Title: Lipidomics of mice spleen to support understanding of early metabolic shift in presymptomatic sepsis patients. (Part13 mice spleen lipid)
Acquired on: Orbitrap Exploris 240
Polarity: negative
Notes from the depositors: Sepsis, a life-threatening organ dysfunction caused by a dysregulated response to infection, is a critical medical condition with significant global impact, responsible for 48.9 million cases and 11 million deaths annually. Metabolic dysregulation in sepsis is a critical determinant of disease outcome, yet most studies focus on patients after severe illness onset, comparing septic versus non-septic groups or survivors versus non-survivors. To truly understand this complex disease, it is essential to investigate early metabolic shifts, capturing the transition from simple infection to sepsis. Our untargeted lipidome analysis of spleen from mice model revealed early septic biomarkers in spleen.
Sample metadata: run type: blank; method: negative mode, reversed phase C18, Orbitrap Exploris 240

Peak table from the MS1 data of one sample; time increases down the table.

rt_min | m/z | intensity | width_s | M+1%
20.07 | 586.811 | 2.5e4 | 14 | -
20.09 | 353.200 | 3.3e4 | 30 | -
20.09 | 554.890 | 2.9e4 | 3 | -
20.09 | 314.079 | 2.4e4 | 25 | -
20.10 | 326.904 | 5.0e4 | 7 | -
20.10 | 660.840 | 3.5e4 | 45 | -
20.10 | 350.955 | 2.6e4 | 18 | -
20.11 | 640.838 | 5.5e4 | 27 | -
20.11 | 863.786 | 3.8e4 | 7 | -
20.11 | 597.134 | 3.0e4 | 29 | -
20.11 | 370.886 | 2.5e4 | 24 | -
20.11 | 345.054 | 2.5e4 | 4 | -
20.11 | 359.875 | 2.3e4 | 11 | -
20.12 | 486.903 | 3.5e4 | 30 | -
20.12 | 488.886 | 2.8e4 | 18 | -
20.12 | 495.849 | 2.7e4 | 20 | -
20.12 | 388.891 | 2.6e4 | 30 | -
20.13 | 924.753 | 2.5e4 | 5 | -
20.13 | 543.873 | 2.4e4 | 10 | -
20.14 | 458.867 | 5.1e4 | 62 | -
20.14 | 315.877 | 4.2e4 | 13 | -
20.14 | 528.852 | 3.5e4 | 34 | -
20.14 | 705.821 | 3.3e4 | 22 | -
20.14 | 637.834 | 2.8e4 | 26 | -
20.14 | 508.877 | 2.8e4 | 10 | -
20.14 | 614.225 | 2.6e4 | 10 | -
20.15 | 928.835 | 3.4e4 | 17 | -
20.15 | 410.812 | 3.2e4 | 24 | -
20.15 | 444.939 | 3.1e4 | 23 | -
20.15 | 359.973 | 2.9e4 | 12 | -
20.15 | 341.108 | 2.9e4 | 8 | -
20.15 | 569.846 | 2.8e4 | 22 | -
20.15 | 774.799 | 2.7e4 | 18 | -
20.15 | 835.781 | 2.5e4 | 6 | -
20.16 | 545.187 | 2.8e4 | 23 | -
20.16 | 254.917 | 2.7e4 | 22 | -
20.16 | 427.862 | 2.4e4 | 14 | -
20.17 | 554.890 | 3.1e4 | 3 | -
20.17 | 422.230 | 3.0e4 | 31 | -
20.18 | 560.808 | 3.6e4 | 28 | -
